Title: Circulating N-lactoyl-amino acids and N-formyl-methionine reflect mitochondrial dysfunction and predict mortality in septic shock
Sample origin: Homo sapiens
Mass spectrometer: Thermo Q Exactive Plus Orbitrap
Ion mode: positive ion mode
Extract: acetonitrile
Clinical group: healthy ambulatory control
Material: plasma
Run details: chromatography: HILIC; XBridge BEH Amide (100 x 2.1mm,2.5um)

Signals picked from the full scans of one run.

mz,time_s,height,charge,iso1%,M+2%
121.028,140,6.7e4,-,-,-
110.184,140,6.2e4,-,-,-
191.022,140,5.2e4,-,-,-
497.313,141,1.7e5,-,-,-
484.331,141,1.4e5,-,-,-
108.044,141,7.3e4,-,-,-
162.055,141,6.7e4,-,-,-
997.623,141,5.6e4,-,-,-
176.139,141,5.0e4,-,-,-
317.150,141,4.7e4,-,-,-
558.295,143,3.2e5,-,-,-
495.976,143,9.4e4,-,-,-
153.074,143,8.5e4,-,-,-
496.227,143,5.6e4,-,-,-
157.076,143,4.6e4,-,-,-
141.102,143,4.5e4,-,-,-
145.170,143,4.4e4,-,-,-
526.292,144,8.1e5,1,33,-
555.396,144,6.4e5,1,19,-
175.048,144,5.4e5,1,9,-
251.128,144,1.9e5,-,-,-
98.060,144,1.3e5,-,-,-
496.713,144,1.1e5,-,-,-
388.306,144,1.1e5,-,-,-
223.105,144,9.2e4,-,-,-
396.201,144,7.7e4,-,-,-
777.987,144,7.5e4,2,87,-
765.987,144,7.5e4,2,72,-
251.077,144,7.1e4,-,-,-
278.069,144,6.5e4,-,-,-
196.060,144,6.2e4,-,-,-
116.107,144,5.7e4,-,-,-
973.623,144,5.5e4,-,-,-
361.105,144,5.5e4,-,-,-
176.071,144,5.4e4,-,-,-
552.377,144,5.3e4,-,-,-
168.113,144,5.2e4,-,-,-
146.980,144,4.7e4,-,-,-
238.107,144,4.2e4,-,-,-
530.357,144,4.2e4,-,-,-
462.201,144,4.1e4,-,-,-
454.293,145,8.8e5,1,26,-
338.232,145,2.9e5,1,23,-
540.365,145,2.8e5,1,33,-
516.306,145,2.5e5,1,24,-
218.150,145,1.8e5,-,-,-
151.061,145,1.3e5,-,-,-
124.076,145,1.1e5,-,-,-
241.093,145,1.0e5,-,-,-
274.183,145,9.7e4,-,-,-
194.081,145,9.7e4,-,-,-
574.317,145,9.0e4,-,-,-
279.170,145,8.7e4,-,-,-
384.274,145,7.9e4,-,-,-
235.173,145,7.6e4,-,-,-
540.305,145,7.3e4,-,-,-
85.040,145,6.8e4,-,-,-
290.102,145,6.8e4,-,-,-
440.277,145,6.0e4,-,-,-
520.279,145,5.0e4,-,-,-
342.173,145,4.8e4,-,-,-
315.134,145,4.5e4,-,-,-
414.321,145,4.3e4,-,-,-
480.309,146,7.0e5,1,29,-
142.086,146,3.2e5,1,6,-
504.308,146,3.1e5,1,29,-
129.066,146,1.6e5,-,-,-
386.290,146,1.6e5,1,28,-
104.992,146,1.3e5,-,-,-
157.097,146,9.8e4,-,-,-
786.451,146,7.6e4,-,-,-
538.350,146,7.4e4,-,-,-
134.081,146,6.3e4,-,-,-
148.097,146,5.6e4,-,-,-
95.024,146,5.5e4,-,-,-
526.360,146,4.9e4,-,-,-
115.087,146,4.8e4,-,-,-
466.292,146,4.5e4,-,-,-
137.046,146,4.4e4,-,-,-
448.306,146,4.3e4,-,-,-
293.036,147,9.3e5,1,10,35
228.069,147,5.0e5,1,11,-
109.032,147,2.5e5,-,-,-
360.101,147,1.9e5,-,-,-
476.276,147,1.6e5,1,29,-
171.088,147,1.3e5,-,-,-
84.044,147,1.2e5,-,-,-
524.275,147,1.2e5,-,-,-
145.097,147,9.7e4,-,-,-
112.051,147,7.5e4,-,-,-
416.316,147,7.0e4,-,-,-
468.343,147,5.9e4,-,-,-
532.281,147,5.8e4,-,-,-
85.028,147,5.7e4,-,-,-
603.298,147,4.5e4,-,-,-
302.233,149,6.1e5,1,18,-
500.276,149,2.1e5,1,27,-
182.079,150,3.6e5,1,9,-
167.056,150,1.8e5,-,-,-
178.977,150,1.5e5,-,-,-
